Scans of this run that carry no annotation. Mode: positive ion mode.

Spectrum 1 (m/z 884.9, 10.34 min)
226.9 13
271.0 6
336.9 11
391.3 7
413.3 13
430.9 6
488.8 7
492.5 7
493.6 6
494.6 100
495.3 21
495.6 42
496.3 9
496.6 9
537.3 6
611.3 7
643.4 6
881.6 6

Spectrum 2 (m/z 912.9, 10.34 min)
149.0 13
220.9 8
226.9 35
229.0 9
295.1 9
336.1 9
363.0 11
372.9 10
433.2 8
494.6 13
520.6 8
522.6 100
522.7 9
523.6 37
524.6 8
524.6 28
807.7 10
835.9 10

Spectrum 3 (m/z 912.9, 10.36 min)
157.0 13
200.1 10
226.9 21
294.9 14
378.9 14
402.8 9
413.3 10
414.3 9
428.3 9
431.0 12
442.9 12
494.6 11
522.6 100
523.6 31
841.2 9
910.7 9
910.8 10
912.6 15

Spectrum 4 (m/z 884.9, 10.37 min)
102.1 11
159.0 11
201.0 11
203.0 10
226.9 15
362.9 11
413.3 19
450.8 12
479.2 11
481.6 12
494.6 100
494.7 13
495.3 15
495.6 52
496.6 13
498.3 11
881.5 12
882.6 11

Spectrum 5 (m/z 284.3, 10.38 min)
93.1 3
100.1 3
106.0 3
140.1 3
197.0 3
198.0 3
202.0 3
207.0 3
212.9 2
215.8 2
215.9 3
218.9 3
220.0 3
222.0 5
230.9 3
243.2 2
263.7 3
284.3 100

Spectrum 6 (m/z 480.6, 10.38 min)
228.2 8
228.3 14
256.3 6
265.2 7
270.3 6
282.3 5
284.3 6
333.8 6
351.5 6
413.3 35
414.3 9
415.3 7
439.3 6
441.3 5
451.8 5
478.7 7
478.8 8
480.5 100

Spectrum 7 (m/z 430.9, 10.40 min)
91.0 8
140.0 6
159.0 19
184.9 5
226.9 100
228.0 6
294.9 6
311.3 5
314.8 5
320.9 12
340.3 5
362.9 5
390.8 5
393.4 5
427.3 5
428.3 5
429.2 25
431.2 6

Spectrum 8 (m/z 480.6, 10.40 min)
170.0 6
190.9 5
226.9 6
228.2 7
228.3 5
233.0 6
242.3 8
256.3 5
287.2 7
301.1 5
320.9 8
342.9 6
371.2 5
413.3 33
431.3 5
451.4 5
454.3 6
480.5 100

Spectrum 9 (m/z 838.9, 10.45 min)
159.0 23
227.0 100
229.0 12
284.9 12
294.9 12
362.9 24
413.3 14
430.9 31
559.8 11
566.9 19
633.5 10
634.9 11
635.0 11
702.9 20
770.9 13
781.3 13
792.8 11
794.8 11

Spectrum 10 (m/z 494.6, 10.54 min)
159.0 3
220.9 2
227.0 17
288.9 2
328.9 2
332.3 2
332.8 2
362.9 4
414.3 2
430.9 3
448.3 2
451.8 2
453.8 3
462.4 2
489.8 3
492.5 6
494.3 3
494.6 100

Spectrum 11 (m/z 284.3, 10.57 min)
113.7 3
114.1 3
135.0 3
156.1 3
184.9 2
215.0 3
218.9 3
230.9 2
243.9 2
244.9 2
262.9 2
266.3 3
269.1 3
269.9 2
278.1 3
284.0 2
284.1 4
284.3 100

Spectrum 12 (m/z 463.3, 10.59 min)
146.8 21
159.0 27
184.9 26
185.5 28
205.9 31
214.3 31
226.9 22
226.9 42
228.0 26
242.3 81
328.9 26
421.4 30
425.1 23
428.7 22
447.3 22
459.8 34
460.4 22
463.3 100

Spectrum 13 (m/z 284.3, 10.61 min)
95.4 5
156.1 4
216.9 4
233.9 5
242.1 4
243.9 4
266.3 3
284.3 100

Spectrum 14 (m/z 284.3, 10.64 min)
97.1 4
117.0 5
125.1 4
152.7 4
179.7 4
184.9 4
216.9 4
220.0 5
260.0 5
268.3 5
275.3 5
284.3 100

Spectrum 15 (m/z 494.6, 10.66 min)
226.9 15
243.3 2
260.9 2
270.2 4
271.3 2
288.9 2
306.9 2
318.8 2
362.9 2
363.8 3
377.8 2
381.3 2
449.3 2
492.4 3
492.6 6
494.4 2
494.5 2
494.6 100

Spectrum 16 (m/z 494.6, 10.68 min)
91.0 3
162.0 3
203.0 2
220.9 2
227.0 11
255.0 2
270.3 2
362.9 3
363.2 2
415.0 2
454.2 2
464.3 2
489.8 2
492.4 4
492.5 12
493.0 2
494.3 2
494.6 100

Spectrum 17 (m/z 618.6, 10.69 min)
91.0 6
201.1 7
252.9 8
264.9 7
277.1 7
277.2 6
294.9 7
382.4 6
433.0 7
441.3 7
447.2 6
463.2 7
583.4 10
584.9 7
598.8 6
616.6 9
618.4 7
618.6 100

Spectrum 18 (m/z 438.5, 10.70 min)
195.1 14
236.1 8
242.3 12
270.3 11
315.1 11
322.9 13
339.3 12
342.9 8
365.7 8
371.2 16
380.8 8
406.2 9
422.4 10
436.5 8
438.5 100
438.6 9

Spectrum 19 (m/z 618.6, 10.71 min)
159.0 7
226.9 22
276.9 7
311.9 7
320.9 6
352.8 6
396.9 6
397.3 7
405.8 6
474.8 6
578.0 6
585.9 6
614.8 6
615.4 6
615.4 6
618.4 10
618.6 100
618.9 8

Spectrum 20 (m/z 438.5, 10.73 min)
184.9 6
226.9 12
232.0 8
242.3 6
250.5 5
264.2 6
286.3 5
301.2 5
310.8 7
315.2 20
323.9 7
367.3 6
371.2 10
373.1 6
397.3 5
436.2 5
438.5 100
438.6 7

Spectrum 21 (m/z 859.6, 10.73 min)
149.0 8
226.9 12
252.9 8
263.1 7
268.8 7
306.9 8
320.9 11
336.9 8
378.9 8
438.5 19
439.3 13
441.3 100
442.3 39
494.6 7
523.6 7
592.8 10
726.8 8
759.8 8

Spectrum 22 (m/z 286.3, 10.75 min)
55.1 6
184.9 6
192.9 7
193.9 8
202.0 6
216.9 6
220.9 5
230.9 6
233.9 6
243.9 5
266.3 9
268.3 7
268.3 6
271.2 6
284.3 95
284.3 18
286.3 100
286.4 5

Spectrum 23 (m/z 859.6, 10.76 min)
159.0 10
191.1 10
219.3 11
226.9 39
263.1 10
283.1 11
304.9 10
320.9 10
402.2 11
420.9 10
424.0 11
438.5 23
439.5 17
441.3 100
442.3 20
443.3 12
443.3 10
523.1 10

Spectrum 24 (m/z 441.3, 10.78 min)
135.1 2
214.3 3
226.9 4
238.9 2
243.9 2
307.1 2
307.7 2
335.3 2
340.4 2
376.9 2
377.3 2
394.5 2
425.3 2
438.5 22
439.3 3
439.5 12
441.2 4
441.3 100

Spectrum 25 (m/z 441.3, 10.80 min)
226.9 2
242.3 2
255.0 3
265.0 2
315.2 2
317.2 2
336.2 2
355.9 2
371.8 2
389.2 2
406.2 2
406.7 2
423.4 2
438.5 19
439.5 18
441.2 2
441.3 100
441.6 2

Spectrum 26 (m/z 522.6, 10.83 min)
184.9 4
218.9 2
228.2 2
270.3 3
310.3 2
315.9 2
320.9 6
321.9 2
340.4 2
388.9 3
441.3 3
444.0 3
455.3 2
515.1 2
519.5 3
520.5 2
520.6 3
522.6 100

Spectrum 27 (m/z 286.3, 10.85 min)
117.4 12
216.9 9
217.1 12
233.9 9
244.9 11
268.3 7
284.3 72
284.3 26
286.3 100

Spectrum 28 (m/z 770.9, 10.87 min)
159.0 33
227.0 100
227.9 12
281.0 9
294.9 13
362.9 9
362.9 29
364.0 8
366.9 9
430.9 56
442.3 9
498.9 50
566.9 43
601.2 9
634.9 16
635.9 10
696.3 9
702.9 11

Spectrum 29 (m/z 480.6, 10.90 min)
226.9 4
228.2 3
256.3 3
315.2 3
330.2 3
344.9 4
344.9 3
345.3 3
410.8 3
441.3 32
441.4 3
442.3 19
443.3 5
477.3 4
478.5 3
480.4 4
480.5 100
480.6 4

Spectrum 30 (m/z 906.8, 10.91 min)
159.0 19
226.9 100
320.9 9
357.0 10
362.9 45
430.9 32
494.6 15
498.9 11
507.2 9
534.9 9
566.9 10
634.9 33
702.9 17
730.8 10
770.9 23
771.9 10
814.2 10
904.6 9

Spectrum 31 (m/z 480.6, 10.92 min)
226.9 3
252.4 4
252.9 4
256.3 5
256.3 4
257.3 6
277.3 5
382.3 4
411.1 3
413.3 4
441.3 70
441.9 4
442.3 12
443.3 4
445.3 4
466.4 4
478.3 5
480.5 100

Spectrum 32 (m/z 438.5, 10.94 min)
140.1 1
155.4 1
184.9 1
185.9 2
205.0 1
214.2 2
232.9 2
306.9 2
315.2 3
319.7 1
329.2 2
346.8 1
347.1 2
362.1 2
382.2 1
397.0 2
404.3 2
438.5 100

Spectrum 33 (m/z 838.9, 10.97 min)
159.0 46
193.0 9
227.0 100
229.0 12
242.9 10
362.9 19
430.9 17
431.0 11
498.9 9
566.9 30
618.6 9
634.9 19
699.0 9
702.9 25
750.6 9
759.2 10
770.7 9
838.5 13

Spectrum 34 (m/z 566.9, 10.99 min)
129.4 9
159.0 27
179.1 9
226.9 69
255.3 11
294.9 21
295.1 10
362.9 100
364.9 9
430.9 56
432.9 13
455.3 9
479.8 9
499.3 12
520.6 14
564.6 12
565.4 10
566.6 18

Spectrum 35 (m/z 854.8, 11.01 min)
159.0 7
226.9 11
294.9 7
308.9 7
315.2 8
362.9 16
430.9 10
438.5 24
439.5 16
441.3 100
442.3 20
456.8 7
468.5 8
515.9 10
582.9 8
619.6 7
838.9 8
852.7 8

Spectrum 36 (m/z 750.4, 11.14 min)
159.0 11
208.2 13
226.9 30
335.2 11
344.7 11
388.8 14
474.9 13
475.8 13
618.6 14
631.4 11
685.6 11
695.4 12
709.4 100
710.4 46
711.4 58
712.4 14
746.8 25
750.5 11

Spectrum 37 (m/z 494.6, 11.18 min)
85.6 3
99.7 3
158.0 2
159.0 7
226.9 16
239.1 3
243.3 2
270.3 4
362.9 13
396.2 2
450.5 3
455.3 4
459.3 3
465.4 3
471.8 3
491.8 3
492.6 10
494.6 100

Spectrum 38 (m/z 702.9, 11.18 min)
138.0 10
159.0 12
178.9 10
226.9 100
362.9 16
430.9 74
431.9 10
432.9 12
474.7 8
498.9 17
566.9 14
621.9 8
626.8 10
631.5 9
634.9 10
637.9 8
669.5 7
702.9 11

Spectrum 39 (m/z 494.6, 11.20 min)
159.0 2
187.2 2
216.9 2
226.9 11
242.3 2
243.3 2
270.3 2
277.2 2
294.9 2
430.9 2
440.4 2
455.1 2
455.3 3
457.3 2
475.3 2
492.5 6
494.3 2
494.6 100

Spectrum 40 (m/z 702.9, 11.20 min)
149.0 8
159.0 57
224.6 8
226.9 100
289.2 8
362.9 20
363.9 8
430.9 88
498.9 23
521.2 8
551.3 8
566.9 18
569.4 14
633.5 8
669.5 10
699.5 10
700.6 10
702.8 8

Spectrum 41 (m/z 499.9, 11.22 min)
74.4 9
159.0 54
226.9 100
227.3 8
228.0 12
229.0 8
242.9 9
294.9 18
320.9 20
362.9 13
388.9 18
444.2 8
456.3 8
457.3 9
458.3 8
496.3 8
496.6 11
497.3 8

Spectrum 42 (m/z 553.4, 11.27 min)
159.0 6
266.0 7
291.1 7
345.1 7
347.1 7
441.2 9
441.3 9
497.3 100
498.3 24
499.3 21
508.5 9
518.3 8
525.3 6
540.3 6
550.3 7
550.6 12
551.6 13
553.3 9

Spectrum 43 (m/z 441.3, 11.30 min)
214.3 4
238.9 3
239.1 3
306.9 7
346.8 4
347.8 4
371.2 4
372.2 4
373.0 4
399.2 4
403.4 4
406.2 8
406.7 4
438.2 4
438.5 76
439.3 4
439.5 47
441.3 100

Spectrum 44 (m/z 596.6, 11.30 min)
159.0 18
184.9 9
226.9 31
253.9 9
294.9 18
362.9 15
430.9 13
441.2 20
488.9 9
489.8 9
497.3 100
498.3 32
499.4 9
553.3 15
594.6 14
596.6 12
596.7 9
596.9 9

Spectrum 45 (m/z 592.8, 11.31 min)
226.9 11
252.9 13
254.3 7
312.3 7
352.9 6
389.9 6
441.2 10
453.9 6
497.3 100
498.3 34
499.3 8
553.3 14
554.3 6
563.4 7
571.4 6
589.6 7
592.6 7
592.9 6

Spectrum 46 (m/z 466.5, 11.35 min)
139.0 3
151.0 4
184.9 3
214.2 5
227.0 4
242.3 8
284.5 5
296.3 4
314.3 4
329.2 4
358.9 4
461.2 4
464.5 5
466.3 8
466.4 4
466.5 100
466.6 5
466.8 6

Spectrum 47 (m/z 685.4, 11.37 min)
148.1 7
149.1 8
227.0 14
235.2 8
243.9 7
278.9 11
362.9 16
460.8 8
463.8 8
477.3 7
511.4 8
522.6 8
557.5 8
563.4 8
570.8 8
618.6 12
683.4 10
685.4 100

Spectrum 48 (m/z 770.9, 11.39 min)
159.0 46
174.9 8
207.1 8
226.9 100
228.0 14
294.9 13
362.9 14
402.8 8
430.9 45
434.0 9
498.9 40
499.9 7
500.9 9
566.9 38
634.8 9
634.9 25
702.9 19
770.9 10

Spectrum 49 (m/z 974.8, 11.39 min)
142.9 9
159.0 14
226.9 100
228.0 7
294.9 12
362.9 18
363.1 8
390.9 8
430.9 18
439.5 8
440.5 9
441.3 10
702.9 16
770.9 14
838.8 16
839.5 8
889.7 7
907.6 9

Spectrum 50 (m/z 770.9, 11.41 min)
159.0 21
226.9 100
263.1 7
294.9 11
362.9 23
363.9 8
430.9 19
498.8 8
498.9 40
503.8 7
565.4 7
566.9 32
567.9 7
615.6 8
634.9 21
702.9 9
706.8 7
770.8 7

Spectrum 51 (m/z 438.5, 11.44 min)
145.8 3
146.9 4
186.9 4
192.9 6
195.1 6
214.3 3
216.9 4
242.3 3
286.3 5
315.8 5
346.3 4
354.9 5
371.2 7
372.2 4
438.1 3
438.2 3
438.5 100
438.8 5

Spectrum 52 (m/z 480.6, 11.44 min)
159.0 6
174.9 4
214.9 4
227.0 5
249.2 4
256.3 4
256.3 6
270.3 5
271.3 6
289.7 6
312.3 4
348.0 4
441.3 12
442.3 6
449.2 6
456.8 6
480.5 100
480.6 8

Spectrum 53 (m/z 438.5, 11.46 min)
183.1 3
184.9 3
204.1 3
210.8 3
214.3 3
242.3 3
301.2 3
311.3 3
342.2 3
371.2 3
371.3 3
390.9 4
392.8 3
435.2 3
436.3 3
438.3 3
438.4 4
438.5 100

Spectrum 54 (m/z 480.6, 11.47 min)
159.0 4
226.9 5
242.3 6
257.3 6
270.3 4
284.3 5
288.9 4
343.1 5
439.1 5
441.3 29
442.3 16
463.0 6
478.4 4
478.5 5
480.5 12
480.5 100
480.6 4
480.8 4

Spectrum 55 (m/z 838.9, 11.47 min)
125.1 8
159.0 17
226.9 100
277.2 9
362.9 26
368.9 9
430.9 40
481.3 8
498.9 20
566.9 38
567.9 8
583.3 15
634.9 14
651.7 8
690.8 8
702.9 27
770.9 9
838.9 10

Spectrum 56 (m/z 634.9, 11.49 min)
89.9 9
159.0 47
227.0 88
227.0 8
228.0 8
270.0 9
294.9 15
310.3 9
317.2 8
362.9 66
363.0 8
430.9 100
431.0 8
431.9 8
498.9 10
536.6 11
569.4 10
631.5 11

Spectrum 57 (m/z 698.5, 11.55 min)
159.0 10
216.9 15
227.0 100
271.0 8
294.9 12
362.9 37
390.3 9
430.9 38
431.0 8
488.9 9
495.1 9
498.9 29
566.9 41
567.9 10
590.3 8
634.9 9
694.7 8
698.5 29

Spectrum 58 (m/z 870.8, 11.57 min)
135.0 11
159.0 18
227.0 100
294.9 10
362.9 26
420.8 10
430.9 56
431.9 11
437.2 12
498.9 24
533.3 11
566.9 15
574.4 11
593.3 12
594.3 12
594.3 12
867.6 14
868.6 18

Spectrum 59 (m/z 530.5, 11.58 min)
135.0 3
136.1 3
159.0 12
210.9 3
226.9 47
334.9 3
362.9 3
369.0 4
393.2 3
394.8 3
430.9 3
469.2 3
492.5 3
526.3 3
527.4 3
528.5 6
530.3 4
530.5 100

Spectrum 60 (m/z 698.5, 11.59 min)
159.0 8
226.9 100
227.9 8
262.2 7
294.9 7
360.9 7
362.9 9
363.9 7
385.2 9
391.9 8
430.9 70
435.0 7
498.9 7
504.9 8
564.9 9
566.9 15
634.9 19
698.5 11

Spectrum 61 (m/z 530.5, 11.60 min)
159.0 9
226.9 51
228.0 8
284.3 5
294.9 5
295.0 5
319.1 5
362.9 11
364.9 5
375.1 5
432.3 5
488.8 6
528.5 5
528.5 5
528.6 18
530.4 5
530.4 6
530.5 100

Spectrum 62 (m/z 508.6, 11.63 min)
135.0 2
146.9 3
226.2 3
226.9 3
256.3 7
256.3 6
284.3 9
328.8 2
364.1 3
390.9 3
439.2 3
441.3 4
502.3 2
505.5 4
506.5 2
508.4 3
508.5 100
508.8 3

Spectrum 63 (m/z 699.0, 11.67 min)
159.0 11
226.9 100
227.0 7
278.2 7
294.9 13
297.3 7
362.3 8
362.9 26
389.9 7
430.9 29
434.9 6
498.9 18
524.8 6
566.9 17
567.9 9
634.9 10
653.0 7
699.0 17

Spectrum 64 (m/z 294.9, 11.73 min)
56.9 8
91.0 10
159.0 83
227.0 100
228.0 10
235.1 9
248.1 9
256.3 9
293.2 5
295.1 12
295.2 8

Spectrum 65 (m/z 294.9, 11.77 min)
159.0 100
179.1 7
182.9 5
226.9 68
228.0 6
229.0 4
249.1 5
277.2 8
279.2 5
293.1 7
293.2 11
293.3 5
295.1 5

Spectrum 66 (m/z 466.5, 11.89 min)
158.8 8
185.0 11
214.3 9
227.0 11
228.0 13
240.3 8
243.9 9
252.9 9
254.3 10
270.3 9
401.0 11
430.9 11
463.4 9
464.5 17
466.4 9
466.5 24
466.5 100
466.6 9

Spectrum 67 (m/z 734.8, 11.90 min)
159.0 24
226.9 100
236.2 9
362.9 33
363.9 9
395.3 9
430.9 36
431.9 10
452.9 9
474.4 11
482.4 11
583.9 9
598.8 14
624.8 10
626.9 9
662.7 9
731.6 14
732.8 10

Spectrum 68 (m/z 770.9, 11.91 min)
91.0 4
159.0 17
214.2 6
227.0 100
228.0 7
235.1 5
279.2 5
295.0 5
362.9 17
430.9 28
498.9 29
499.9 9
566.9 19
567.9 8
634.9 14
702.9 8
706.6 4
770.8 6

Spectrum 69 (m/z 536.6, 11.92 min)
230.1 9
268.9 7
282.3 8
284.3 9
285.3 19
325.3 10
326.3 9
362.9 10
441.3 8
450.5 10
464.5 9
482.3 8
492.6 9
493.5 7
494.6 8
534.3 7
534.6 12
536.6 100

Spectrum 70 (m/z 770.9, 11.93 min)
159.0 20
226.9 100
228.0 9
263.1 15
279.2 6
294.9 11
362.9 26
428.3 7
430.8 7
430.9 54
432.9 7
498.9 53
566.9 33
567.9 8
568.9 7
634.9 22
702.9 9
770.8 7

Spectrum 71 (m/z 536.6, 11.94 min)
118.1 9
144.9 10
159.0 8
227.0 10
240.3 9
244.0 10
264.0 11
268.3 10
284.3 9
284.3 9
314.8 9
435.2 9
487.8 10
494.5 11
533.9 9
534.3 9
534.6 11
536.6 100

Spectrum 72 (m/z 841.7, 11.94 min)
159.0 19
227.0 100
228.0 13
229.0 8
362.9 24
430.9 30
498.9 11
504.5 7
566.9 26
583.3 18
585.5 11
634.9 30
702.9 20
838.9 8
839.5 27
839.7 9
841.5 9
841.7 18

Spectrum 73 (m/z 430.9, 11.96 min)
91.0 4
159.0 26
227.0 100
228.0 12
229.0 3
277.1 3
294.9 5
297.1 3
311.3 3
320.9 4
361.2 3
362.9 8
389.3 3
428.2 4
428.7 3
429.3 4
429.3 4
431.3 3

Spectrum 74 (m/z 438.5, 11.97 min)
149.0 9
214.3 7
228.0 7
240.3 8
301.1 7
303.2 7
368.0 6
370.0 10
371.2 7
389.7 8
419.0 6
435.2 6
436.4 7
438.3 8
438.5 9
438.5 100

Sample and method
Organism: Cyanobacteria
MS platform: maXis
Preparation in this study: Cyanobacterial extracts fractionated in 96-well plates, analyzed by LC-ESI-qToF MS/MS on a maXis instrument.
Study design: A library of chromatographic fractions from cyanobacteria collections was profiled by LC-MS/MS for molecular networking and natural product discovery. Runs are plate-well fractions plus DMSO and solvent blanks; no treatment comparison is designed.
Sample: method: LC-ESI-qToF MS/MS, maXis
Title: Cyanobacteria
